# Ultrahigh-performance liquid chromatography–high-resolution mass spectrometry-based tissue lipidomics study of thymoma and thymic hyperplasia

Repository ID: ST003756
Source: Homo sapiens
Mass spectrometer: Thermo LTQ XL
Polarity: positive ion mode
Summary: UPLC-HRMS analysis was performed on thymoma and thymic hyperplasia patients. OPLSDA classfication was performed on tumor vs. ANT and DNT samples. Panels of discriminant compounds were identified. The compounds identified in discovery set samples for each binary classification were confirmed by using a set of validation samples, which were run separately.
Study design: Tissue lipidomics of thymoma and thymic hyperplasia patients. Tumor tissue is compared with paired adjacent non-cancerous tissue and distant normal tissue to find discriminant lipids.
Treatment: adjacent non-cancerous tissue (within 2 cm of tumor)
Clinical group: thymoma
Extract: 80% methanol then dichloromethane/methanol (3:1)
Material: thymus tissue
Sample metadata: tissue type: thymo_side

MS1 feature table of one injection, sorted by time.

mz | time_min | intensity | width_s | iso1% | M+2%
487.037 | 15.28 | 3.1e3 | 18 | - | -
1008.840 | 15.28 | 3.0e3 | 11 | - | -
817.713 | 15.30 | 4.8e4 | 5 | 43 | 13
596.595 | 15.30 | 2.9e4 | 55 | - | -
696.610 | 15.30 | 9.2e3 | 12 | 39 | -
724.642 | 15.30 | 7.8e3 | 15 | 48 | -
151.061 | 15.30 | 7.5e3 | 8 | - | -
761.645 | 15.30 | 4.8e3 | 38 | - | -
996.866 | 15.30 | 4.5e3 | 12 | - | -
926.776 | 15.30 | 4.2e3 | 38 | - | -
993.810 | 15.30 | 3.8e3 | 19 | - | -
925.687 | 15.31 | 5.8e3 | 12 | - | -
853.728 | 15.31 | 5.8e3 | 21 | - | -
722.626 | 15.31 | 5.0e3 | 16 | - | -
936.750 | 15.31 | 4.9e3 | 4 | - | -
937.787 | 15.31 | 4.8e3 | 12 | - | -
991.833 | 15.31 | 4.1e3 | 13 | - | -
856.713 | 15.33 | 8.2e3 | 5 | 77 | -
100.642 | 15.33 | 7.5e3 | 6 | - | -
911.729 | 15.33 | 7.2e3 | 6 | - | -
100.754 | 15.33 | 6.7e3 | 6 | - | -
874.650 | 15.33 | 5.9e3 | 11 | 60 | -
158.081 | 15.33 | 4.6e3 | 15 | - | -
782.685 | 15.33 | 4.0e3 | 22 | - | -
883.698 | 15.33 | 3.3e3 | 8 | - | -
862.747 | 15.35 | 3.6e4 | 18 | - | -
103.645 | 15.35 | 3.5e4 | 11 | - | -
106.536 | 15.35 | 2.2e4 | 9 | - | -
935.727 | 15.35 | 2.1e4 | 13 | 60 | -
100.530 | 15.35 | 2.0e4 | 9 | - | -
909.712 | 15.35 | 1.9e4 | 11 | 58 | -
103.756 | 15.35 | 1.6e4 | 9 | - | -
994.860 | 15.35 | 1.6e4 | 11 | 65 | -
715.584 | 15.35 | 1.2e4 | 27 | - | -
106.647 | 15.35 | 1.1e4 | 8 | - | -
103.532 | 15.35 | 1.1e4 | 7 | - | -
103.868 | 15.35 | 9.0e3 | 9 | - | -
837.734 | 15.35 | 8.0e3 | 37 | - | -
813.681 | 15.35 | 5.7e3 | 15 | - | -
244.190 | 15.35 | 4.1e3 | 36 | - | -
307.054 | 15.35 | 3.4e3 | 28 | - | -
103.421 | 15.36 | 2.4e4 | 9 | - | -
1020.875 | 15.36 | 2.2e4 | 13 | 56 | 27
992.845 | 15.36 | 2.2e4 | 12 | 62 | -
966.829 | 15.36 | 1.5e4 | 11 | 67 | -
106.759 | 15.36 | 9.1e3 | 8 | - | -
760.642 | 15.36 | 8.9e3 | 34 | - | -
951.700 | 15.36 | 8.1e3 | 9 | 51 | -
936.781 | 15.36 | 7.5e3 | 10 | - | -
681.684 | 15.36 | 6.4e3 | 7 | 50 | -
804.679 | 15.36 | 5.2e3 | 5 | 52 | -
1018.860 | 15.36 | 4.7e3 | 10 | 80 | -
870.720 | 15.36 | 4.5e3 | 23 | - | -
843.702 | 15.36 | 4.4e3 | 10 | - | -
669.655 | 15.36 | 3.2e3 | 9 | - | -
918.796 | 15.38 | 1.3e4 | 11 | - | -
166.086 | 15.38 | 4.9e3 | 48 | - | -
860.731 | 15.40 | 3.7e4 | 15 | 51 | -
893.718 | 15.40 | 8.2e3 | 9 | - | -
919.732 | 15.40 | 8.2e3 | 14 | - | -
716.587 | 15.40 | 5.5e3 | 27 | - | -
695.537 | 15.40 | 5.3e3 | 10 | - | -
732.828 | 15.40 | 5.3e3 | 12 | 49 | -
607.560 | 15.40 | 4.4e3 | 8 | - | -
880.738 | 15.40 | 4.0e3 | 5 | - | -
670.632 | 15.41 | 2.8e4 | 9 | 40 | 11
869.718 | 15.41 | 7.5e3 | 5 | - | -
895.777 | 15.41 | 3.9e3 | 9 | - | -
926.688 | 15.41 | 3.7e3 | 10 | - | -
866.741 | 15.41 | 3.5e3 | 15 | 63 | -
891.702 | 15.43 | 9.8e3 | 14 | 54 | -
1178.911 | 15.43 | 4.3e3 | 7 | - | -
936.757 | 15.43 | 4.3e3 | 6 | - | -
826.710 | 15.43 | 4.3e3 | 10 | - | -
810.716 | 15.43 | 4.2e3 | 27 | - | -
104.758 | 15.43 | 3.7e3 | 9 | - | -
983.807 | 15.43 | 3.0e3 | 11 | - | -
101.644 | 15.45 | 2.4e4 | 12 | - | -
920.787 | 15.45 | 1.6e4 | 12 | 57 | 29
892.756 | 15.45 | 1.3e4 | 11 | - | -
647.555 | 15.45 | 1.2e4 | 10 | 38 | -
984.818 | 15.45 | 1.1e4 | 17 | 55 | -
101.755 | 15.45 | 1.0e4 | 10 | - | -
932.763 | 15.45 | 5.7e3 | 6 | - | -
228.195 | 15.45 | 5.0e3 | 29 | - | -
818.587 | 15.45 | 3.0e3 | 11 | - | -
668.616 | 15.46 | 4.4e3 | 19 | - | -
927.780 | 15.46 | 4.3e3 | 16 | - | -
684.611 | 15.48 | 3.7e4 | 14 | 37 | 11
946.802 | 15.48 | 2.2e4 | 15 | 58 | -
834.714 | 15.48 | 1.2e4 | 50 | - | -
917.717 | 15.48 | 9.8e3 | 14 | 60 | -
608.631 | 15.48 | 4.8e3 | 6 | - | -
729.600 | 15.48 | 4.7e3 | 23 | - | -
634.647 | 15.50 | 4.5e4 | 7 | 45 | 7
712.642 | 15.50 | 2.4e4 | 12 | 49 | -
918.773 | 15.50 | 2.1e4 | 15 | 56 | -
874.320 | 15.50 | 1.4e4 | 7 | 72 | 50
876.762 | 15.50 | 1.2e4 | 18 | - | -
774.658 | 15.50 | 5.6e3 | 15 | - | -
